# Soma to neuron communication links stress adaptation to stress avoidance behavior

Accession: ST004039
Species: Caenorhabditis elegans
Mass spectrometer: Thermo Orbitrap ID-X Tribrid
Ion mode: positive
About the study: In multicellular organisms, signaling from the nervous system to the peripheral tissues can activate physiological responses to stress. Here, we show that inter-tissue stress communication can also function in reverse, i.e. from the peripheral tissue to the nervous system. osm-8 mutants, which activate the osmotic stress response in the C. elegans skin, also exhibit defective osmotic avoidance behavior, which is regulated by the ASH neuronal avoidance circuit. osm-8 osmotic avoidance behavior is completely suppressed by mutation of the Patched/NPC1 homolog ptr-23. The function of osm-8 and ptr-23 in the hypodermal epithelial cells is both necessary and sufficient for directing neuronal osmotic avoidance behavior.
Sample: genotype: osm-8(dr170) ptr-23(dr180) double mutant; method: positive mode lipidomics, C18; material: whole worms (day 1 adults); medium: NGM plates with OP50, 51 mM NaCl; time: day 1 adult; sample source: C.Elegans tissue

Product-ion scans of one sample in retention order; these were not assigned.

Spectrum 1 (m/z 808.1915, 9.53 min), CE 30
184.073 Th / 1.00
185.077 Th / 0.15

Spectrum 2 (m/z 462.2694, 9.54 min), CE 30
55.594 Th / 0.88
77.560 Th / 0.95
80.278 Th / 1.00
98.878 Th / 0.93

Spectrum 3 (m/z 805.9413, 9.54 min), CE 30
86.096 Th / 0.03
184.073 Th / 1.00

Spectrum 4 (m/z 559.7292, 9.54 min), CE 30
166.056 Th / 0.79
229.156 Th / 0.92
453.155 Th / 0.97
463.550 Th / 0.79
489.935 Th / 1.00

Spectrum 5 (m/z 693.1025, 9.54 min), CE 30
102.117 Th / 0.68
184.071 Th / 1.00
318.919 Th / 0.71
362.181 Th / 0.91

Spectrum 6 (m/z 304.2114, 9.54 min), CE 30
58.015 Th / 0.98
58.394 Th / 0.85
72.810 Th / 0.98
98.604 Th / 0.93
105.825 Th / 0.82
114.677 Th / 0.90
130.409 Th / 0.91
137.758 Th / 0.93
147.673 Th / 0.80
233.001 Th / 1.00
241.983 Th / 0.96

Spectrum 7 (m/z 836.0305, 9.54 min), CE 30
125.000 Th / 0.24
164.927 Th / 0.20
184.073 Th / 1.00
341.004 Th / 0.24
504.346 Th / 0.43
524.313 Th / 0.86
525.320 Th / 0.26
640.095 Th / 0.22
725.683 Th / 0.25

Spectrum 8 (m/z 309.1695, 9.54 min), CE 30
72.271 Th / 0.83
85.876 Th / 0.97
123.078 Th / 1.00
130.055 Th / 0.88

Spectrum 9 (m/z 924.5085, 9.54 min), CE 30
105.095 Th / 0.04
123.117 Th / 0.05
146.893 Th / 0.03
184.073 Th / 1.00
185.075 Th / 0.05
199.931 Th / 0.03
302.010 Th / 0.08
305.163 Th / 0.03
504.344 Th / 0.06
524.318 Th / 0.05
525.319 Th / 0.06
807.570 Th / 0.05
887.508 Th / 0.04

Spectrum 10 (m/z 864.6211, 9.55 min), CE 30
184.073 Th / 1.00
806.573 Th / 0.06

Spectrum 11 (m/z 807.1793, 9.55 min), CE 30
86.096 Th / 0.03
184.073 Th / 1.00
185.076 Th / 0.04

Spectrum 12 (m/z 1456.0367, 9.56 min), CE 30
164.924 Th / 0.05
184.073 Th / 1.00
380.161 Th / 0.06
502.802 Th / 0.05
600.478 Th / 0.05
806.582 Th / 0.10
848.054 Th / 0.05
